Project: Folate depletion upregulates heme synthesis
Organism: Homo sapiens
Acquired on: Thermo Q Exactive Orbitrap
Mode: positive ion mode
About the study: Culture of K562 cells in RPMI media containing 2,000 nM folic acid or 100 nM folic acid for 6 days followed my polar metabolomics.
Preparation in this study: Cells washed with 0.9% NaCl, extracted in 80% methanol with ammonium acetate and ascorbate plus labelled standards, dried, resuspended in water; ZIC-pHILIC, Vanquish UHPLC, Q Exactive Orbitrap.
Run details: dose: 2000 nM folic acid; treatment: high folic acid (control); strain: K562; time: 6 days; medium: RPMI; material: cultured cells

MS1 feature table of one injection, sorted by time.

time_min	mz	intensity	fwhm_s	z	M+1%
4.23	229.034	9.8e5	9	-	-
4.23	162.059	7.5e5	15	-	-
4.23	139.050	6.6e5	30	-	-
4.23	374.108	5.0e5	9	-	-
4.23	346.077	4.2e5	15	-	-
4.23	214.035	4.1e5	35	-	-
4.23	259.045	3.0e5	17	-	-
4.23	247.045	3.0e5	13	-	-
4.23	218.103	2.5e5	41	-	-
4.23	121.076	2.1e5	15	-	-
4.23	390.104	2.0e5	22	-	-
4.23	134.118	2.0e5	13	-	-
4.23	198.097	1.9e5	17	-	-
4.23	127.039	1.8e5	15	-	-
4.23	272.124	1.7e5	11	-	-
4.23	255.098	1.6e5	9	-	-
4.23	280.129	1.6e5	11	-	-
4.23	344.098	1.5e5	17	-	-
4.23	355.114	1.5e5	13	-	-
4.23	181.037	1.4e5	17	-	-
4.23	212.067	1.4e5	9	-	-
4.23	224.094	1.2e5	9	-	-
4.27	331.131	2.2e5	9	-	-
4.27	323.145	2.1e5	19	-	-
4.30	162.076	1.5e6	39	-	-
4.30	143.127	2.0e5	11	-	-
4.30	225.018	1.8e5	17	-	-
4.30	237.085	1.7e5	11	-	-
4.30	158.081	1.5e5	11	-	-
4.34	140.046	1.4e6	15	-	-
4.34	197.092	1.0e6	22	-	-
4.34	107.061	1.0e6	15	-	-
4.34	300.069	8.6e5	22	-	-
4.34	144.079	6.9e5	15	-	-
4.34	375.090	3.9e5	19	-	-
4.34	222.061	3.7e5	26	-	-
4.34	480.136	2.9e5	28	-	-
4.34	228.098	2.4e5	56	-	-
4.34	261.080	2.0e5	26	-	-
4.34	196.072	1.9e5	17	-	-
4.34	236.077	1.8e5	35	-	-
4.34	226.180	1.7e5	9	-	-
4.34	178.123	1.5e5	17	-	-
4.34	268.103	1.5e5	15	-	-
4.34	361.075	1.4e5	13	-	-
4.34	281.076	1.4e5	9	-	-
4.34	420.320	1.4e5	19	-	-
4.34	223.071	1.3e5	11	-	-
4.34	238.071	1.3e5	11	-	-
4.34	357.092	1.1e5	11	-	-
4.34	84.509	1.1e5	9	-	-
4.38	191.049	8.7e5	24	-	-
4.38	214.119	6.8e5	45	-	-
4.38	370.135	4.1e5	22	-	-
4.38	452.104	3.3e5	24	-	-
4.38	398.166	3.0e5	13	-	-
4.38	263.088	1.6e5	13	-	-
4.38	136.040	1.5e5	13	-	-
4.38	179.107	1.2e5	17	-	-
4.41	141.114	1.7e6	17	-	-
4.41	273.108	3.1e5	67	-	-
4.41	331.077	1.7e5	22	-	-
4.45	169.061	1.6e6	19	-	-
4.45	185.056	1.2e6	41	-	-
4.45	273.072	1.0e6	15	-	-
4.45	220.109	9.2e5	13	-	-
4.45	88.022	8.0e5	11	-	-
4.45	121.040	6.4e5	17	-	-
4.45	181.061	6.0e5	32	-	-
4.45	258.074	5.7e5	17	-	-
4.45	218.080	3.3e5	15	-	-
4.45	109.040	3.0e5	11	-	-
4.45	446.092	2.2e5	13	-	-
4.45	198.076	2.2e5	11	-	-
4.45	320.098	2.2e5	13	-	-
4.45	260.161	1.8e5	17	-	-
4.45	320.030	1.7e5	9	-	-
4.45	356.060	1.7e5	17	-	-
4.45	313.067	1.6e5	30	-	-
4.45	146.118	1.6e5	19	-	-
4.45	250.056	1.4e5	9	-	-
4.45	183.049	1.3e5	9	-	-
4.45	278.124	1.3e5	17	-	-
4.45	271.056	1.3e5	15	-	-
4.45	295.055	1.2e5	13	-	-
4.48	184.097	1.6e6	13	-	-
4.48	296.088	1.5e6	13	1	12
4.48	201.040	1.5e6	15	-	-
4.48	253.082	1.5e6	13	-	-
4.48	375.119	1.4e6	15	1	21
4.48	218.139	1.0e6	19	-	-
4.48	226.032	9.8e5	13	-	-
4.48	221.077	6.6e5	13	-	-
4.48	290.153	5.6e5	15	-	-
4.48	240.072	5.5e5	15	-	-
4.48	275.124	5.5e5	15	-	-
4.48	102.055	5.4e5	17	-	-
4.48	221.116	5.3e5	13	-	-
4.48	172.024	5.2e5	13	-	-
4.48	511.166	3.2e5	11	-	-
4.48	406.098	2.9e5	15	-	-
4.48	149.035	2.7e5	11	-	-
4.48	334.077	2.7e5	56	-	-
4.48	261.061	2.5e5	28	-	-
4.48	205.035	2.5e5	11	-	-
4.48	374.072	2.5e5	13	-	-
4.48	98.024	2.4e5	9	-	-
4.48	424.109	1.9e5	15	-	-
4.48	414.065	1.8e5	11	-	-
4.48	84.508	1.7e5	32	-	-
4.48	255.098	1.7e5	11	-	-
4.48	240.050	1.7e5	19	-	-
4.48	359.109	1.6e5	15	-	-
4.48	328.066	1.6e5	17	-	-
4.48	327.119	1.6e5	9	-	-
4.48	100.039	1.6e5	11	-	-
4.48	331.114	1.4e5	9	-	-
4.52	246.114	3.3e5	13	-	-
4.52	125.035	2.6e5	15	-	-
4.52	324.092	2.5e5	22	-	-
4.52	242.077	2.0e5	13	-	-
4.52	308.078	2.0e5	6	-	-
4.52	243.079	1.8e5	9	-	-
4.52	387.056	1.4e5	11	-	-
4.52	763.595	1.4e5	11	-	-
4.52	783.571	1.3e5	9	-	-
4.55	337.077	1.4e6	17	1	13
4.55	432.144	1.1e6	15	-	-
4.55	245.027	8.9e5	17	-	-
4.55	121.003	4.3e5	15	-	-
4.55	404.083	4.1e5	24	-	-
4.55	188.046	3.9e5	11	-	-
4.55	361.173	3.8e5	11	-	-
4.55	432.114	3.6e5	26	-	-
4.55	283.051	3.4e5	17	-	-
4.55	112.039	3.3e5	34	-	-
4.55	189.052	3.3e5	22	-	-
4.55	123.019	3.0e5	19	-	-
4.55	392.083	3.0e5	28	-	-
4.55	267.009	2.9e5	19	-	-
4.55	409.109	2.9e5	26	-	-
4.55	375.033	2.3e5	17	-	-
4.55	316.067	2.0e5	17	-	-
4.55	735.573	1.9e5	17	-	-
4.55	146.081	1.8e5	11	-	-
4.55	243.050	1.7e5	15	-	-
4.55	277.103	1.5e5	13	-	-
4.55	310.113	1.3e5	9	-	-
4.59	353.117	1.1e6	26	-	-
4.59	524.126	7.3e5	13	-	-
4.59	153.030	6.7e5	15	-	-
4.59	192.051	5.1e5	22	-	-
4.59	220.028	4.5e5	43	-	-
4.59	687.216	4.5e5	34	-	-
4.59	188.063	3.4e5	9	-	-
4.59	382.135	3.4e5	19	-	-
4.59	185.032	3.2e5	52	-	-
4.59	285.072	2.8e5	26	-	-
4.59	321.056	2.6e5	19	-	-
4.59	579.131	2.6e5	15	-	-
4.59	412.109	2.5e5	11	-	-
4.59	133.061	2.4e5	15	-	-
4.59	114.066	2.3e5	11	-	-
4.59	237.072	2.2e5	9	-	-
4.59	707.542	1.9e5	19	-	-
4.59	240.143	1.8e5	123	-	-
4.59	813.684	1.8e5	15	-	-
4.59	790.623	1.8e5	17	-	-
4.59	325.065	1.7e5	15	-	-
4.59	394.098	1.6e5	13	-	-
4.59	299.124	1.5e5	15	-	-
4.59	260.088	1.4e5	11	-	-
4.59	319.066	1.3e5	9	-	-
4.63	220.045	1.5e6	19	-	-
4.63	83.013	1.3e6	15	-	-
4.63	156.077	8.3e5	22	-	-
4.63	132.066	7.6e5	37	-	-
4.63	351.033	7.4e5	11	-	-
4.63	367.006	4.3e5	13	-	-
4.63	101.035	4.3e5	15	-	-
4.63	127.039	3.9e5	17	-	-
4.63	516.099	3.8e5	13	-	-
4.63	159.029	2.9e5	17	-	-
4.63	189.040	2.9e5	17	-	-
4.63	118.082	2.3e5	13	-	-
4.63	704.579	2.2e5	37	-	-
4.63	261.072	1.9e5	19	-	-
4.63	202.035	1.9e5	19	-	-
4.63	336.093	1.6e5	9	-	-
4.63	206.066	1.4e5	11	-	-
4.66	111.055	1.4e6	19	-	-
4.66	203.049	5.7e5	17	-	-
4.66	278.087	5.6e5	30	-	-
4.66	274.054	5.1e5	22	-	-
4.66	358.077	4.6e5	15	-	-
4.66	329.050	4.0e5	13	-	-
4.66	174.040	3.9e5	22	-	-
4.66	199.108	3.0e5	19	-	-
4.66	252.108	2.4e5	35	-	-
4.66	99.008	2.3e5	11	-	-
4.66	242.027	2.1e5	15	-	-
4.66	171.021	1.9e5	11	-	-
4.66	720.590	1.8e5	22	-	-
4.66	763.596	1.8e5	24	-	-
4.66	361.125	1.7e5	15	-	-
4.70	187.072	1.1e6	19	-	-
4.70	215.139	1.1e6	24	-	-
4.70	156.029	8.6e5	22	-	-
4.70	374.120	6.5e5	15	-	-
4.70	196.108	6.5e5	19	-	-
4.70	408.054	5.5e5	24	-	-
4.70	337.065	5.5e5	24	-	-
4.70	188.049	4.5e5	9	-	-
4.70	128.034	4.3e5	24	-	-
4.70	142.050	3.4e5	97	-	-
4.70	230.077	3.4e5	17	-	-
4.70	193.084	3.1e5	15	-	-
4.70	232.019	3.0e5	15	-	-
4.70	784.585	2.8e5	28	-	-
4.70	144.029	2.4e5	19	-	-
4.70	84.509	2.2e5	32	-	-
4.70	745.594	2.2e5	39	-	-
4.70	286.056	2.0e5	17	-	-
4.70	235.093	1.7e5	11	-	-
4.70	200.165	1.6e5	9	-	-
4.70	237.087	1.6e5	13	-	-
4.70	250.030	1.6e5	11	-	-
4.70	255.061	1.5e5	11	-	-
4.70	196.072	1.5e5	13	-	-
4.73	232.129	8.5e5	15	-	-
4.73	209.054	6.9e5	13	-	-
4.73	299.088	4.8e5	32	-	-
4.73	120.076	4.5e5	11	-	-
4.73	348.093	3.6e5	28	-	-
4.73	292.060	2.5e5	22	-	-
4.73	313.103	2.1e5	15	-	-
4.73	746.570	1.9e5	39	-	-
4.73	774.636	1.4e5	34	-	-
4.77	238.032	9.0e5	17	-	-
4.77	352.151	8.2e5	13	-	-
4.77	229.155	7.7e5	19	-	-
4.77	166.080	7.0e5	17	-	-
4.77	166.093	4.3e5	11	-	-
4.77	227.139	4.3e5	32	-	-
4.77	283.093	1.9e5	50	-	-
4.77	173.056	1.8e5	13	-	-
4.77	194.066	1.7e5	9	-	-
4.77	170.056	1.3e5	11	-	-
4.81	149.060	1.5e6	15	-	-
4.81	131.049	1.2e6	15	-	-
4.81	191.067	1.0e6	15	-	-
4.81	287.124	1.0e6	19	-	-
4.81	187.108	8.6e5	17	-	-
4.81	193.090	5.4e5	28	-	-
4.81	128.102	4.5e5	17	-	-
4.81	309.106	4.2e5	13	-	-
4.81	107.049	4.1e5	17	-	-
4.81	410.175	3.3e5	13	-	-
4.81	203.067	3.2e5	26	-	-
4.81	286.140	2.7e5	22	-	-
4.81	229.046	2.3e5	22	-	-
4.81	231.061	2.3e5	26	-	-
4.81	291.071	2.1e5	24	-	-
4.81	404.219	1.8e5	13	-	-
4.81	327.043	1.5e5	9	-	-
4.81	303.070	1.4e5	13	-	-
4.84	275.088	9.7e5	32	-	-
4.84	175.111	7.1e5	17	-	-
4.84	166.094	7.0e5	15	-	-
4.84	118.065	6.7e5	15	-	-
4.84	206.103	6.5e5	24	-	-
4.84	120.085	6.4e5	13	-	-
4.84	120.076	5.2e5	11	-	-
4.84	201.084	5.1e5	15	-	-
4.84	90.055	4.3e5	43	-	-
4.84	259.056	4.0e5	30	-	-
4.84	121.078	3.1e5	15	-	-
4.84	111.081	3.0e5	13	-	-
4.84	201.077	3.0e5	24	-	-
4.84	230.114	2.9e5	30	-	-
4.84	120.087	2.6e5	13	-	-
4.84	166.097	2.4e5	11	-	-
4.84	269.113	2.3e5	24	-	-
4.84	91.054	2.3e5	13	-	-
4.84	77.039	2.1e5	11	-	-
4.84	243.062	2.0e5	35	-	-
4.88	127.050	1.3e6	22	-	-
4.88	196.061	7.4e5	19	-	-
4.88	206.049	6.2e5	22	-	-
4.88	222.061	4.6e5	30	-	-
4.88	178.050	4.5e5	19	-	-
4.88	264.108	2.4e5	28	-	-
4.88	350.109	2.2e5	17	-	-
4.88	190.087	2.0e5	13	-	-
4.88	297.071	1.8e5	24	-	-
4.88	176.056	1.8e5	22	-	-
4.88	300.119	1.6e5	9	-	-
4.88	707.542	1.6e5	11	-	-
4.88	161.093	1.6e5	11	-	-
4.88	186.088	1.5e5	15	-	-
4.88	238.071	1.1e5	9	-	-
4.91	326.098	1.5e6	26	1	14
4.91	143.045	1.3e6	22	-	-
4.91	216.087	6.3e5	91	-	-
4.91	114.055	5.6e5	28	-	-
4.91	134.081	3.6e5	13	-	-
4.91	365.096	2.7e5	17	-	-
4.91	154.098	2.2e5	19	-	-
4.91	188.038	2.0e5	15	-	-
4.91	128.071	1.9e5	28	-	-
4.91	224.103	1.9e5	30	-	-
4.91	176.092	1.8e5	17	-	-
4.91	281.125	1.3e5	20	-	-
4.91	486.161	1.3e5	9	-	-
4.91	310.055	1.3e5	13	-	-
4.91	249.108	1.2e5	22	-	-
4.95	156.066	1.6e6	24	-	-
4.95	174.076	7.4e5	28	-	-
4.95	212.103	5.2e5	39	-	-
4.95	264.048	3.9e5	24	-	-
4.95	366.140	2.6e5	28	-	-
4.95	179.046	1.8e5	22	-	-
4.95	374.109	1.6e5	17	-	-
4.95	272.124	1.4e5	15	-	-
4.99	241.082	1.6e6	43	1	12
4.99	255.050	4.2e5	22	-	-
4.99	194.045	3.4e5	45	-	-
4.99	201.040	2.6e5	41	-	-
4.99	164.035	2.5e5	45	-	-
4.99	240.051	1.5e5	50	-	-
4.99	232.101	1.4e5	13	-	-
4.99	290.135	1.3e5	20	-	-
4.99	225.064	1.3e5	13	-	-
4.99	285.108	1.3e5	26	-	-
4.99	198.040	1.2e5	15	-	-
5.02	165.019	7.4e5	22	-	-
5.02	365.083	6.3e5	24	-	-
5.02	248.014	5.7e5	30	-	-
5.02	318.082	5.3e5	60	-	-
5.02	160.061	4.2e5	24	-	-
5.02	240.098	4.1e5	22	-	-
5.02	266.025	4.1e5	35	-	-
5.02	172.024	3.2e5	24	-	-
5.02	208.065	3.1e5	26	-	-
5.02	284.124	2.9e5	28	-	-
5.02	255.098	2.7e5	32	-	-
5.02	259.045	2.6e5	20	-	-
5.02	225.087	2.4e5	30	-	-
5.02	233.077	2.3e5	28	-	-
5.02	244.043	2.0e5	24	-	-
5.02	224.067	1.8e5	20	-	-
5.02	509.061	1.6e5	13	-	-
5.02	300.119	1.4e5	13	-	-
5.02	315.119	1.4e5	24	-	-
5.02	343.077	1.3e5	28	-	-
5.02	115.123	1.2e5	26	-	-
5.02	363.140	1.2e5	20	-	-
5.02	195.077	1.1e5	9	-	-
5.02	109.040	1.1e5	9	-	-
5.06	227.103	1.6e6	35	1	11
5.06	231.098	1.4e6	20	-	-
5.06	125.035	7.1e5	22	-	-
5.06	362.072	4.4e5	28	-	-
5.06	330.060	1.7e5	28	-	-
5.06	304.139	1.7e5	35	-	-
5.06	139.123	1.7e5	30	-	-
5.06	284.077	1.6e5	39	-	-
5.09	204.051	1.0e6	26	-	-
5.09	284.197	3.9e5	39	-	-
5.09	215.055	3.0e5	24	-	-
5.09	304.066	1.3e5	32	-	-
5.13	238.092	1.0e6	28	-	-
5.13	282.119	7.0e5	37	-	-
5.13	379.099	6.2e5	28	-	-
5.13	305.098	4.5e5	39	-	-
5.13	139.062	3.4e5	15	-	-
5.13	384.054	3.2e5	22	-	-
5.13	315.174	3.1e5	130	-	-
5.13	209.056	2.9e5	45	-	-
5.13	201.080	2.8e5	11	-	-
5.13	201.078	2.8e5	13	-	-
5.13	203.091	2.7e5	37	-	-
5.13	202.085	2.5e5	32	-	-
5.13	305.061	2.5e5	32	-	-
5.13	116.034	2.4e5	24	-	-
5.13	324.093	2.3e5	39	-	-
5.13	328.066	2.2e5	43	-	-
5.13	206.066	2.1e5	52	-	-
5.13	210.040	1.9e5	39	-	-
5.13	312.119	1.5e5	13	-	-
5.13	273.120	1.5e5	13	-	-
5.13	236.077	1.5e5	13	-	-
5.13	329.115	1.5e5	11	-	-
5.13	180.030	1.4e5	22	-	-
5.13	373.125	1.4e5	22	-	-
5.13	187.024	1.2e5	13	-	-
5.13	266.087	1.1e5	15	-	-
5.13	126.055	1.1e5	17	-	-
5.17	112.051	1.6e6	15	-	-
5.17	120.066	1.2e6	28	-	-
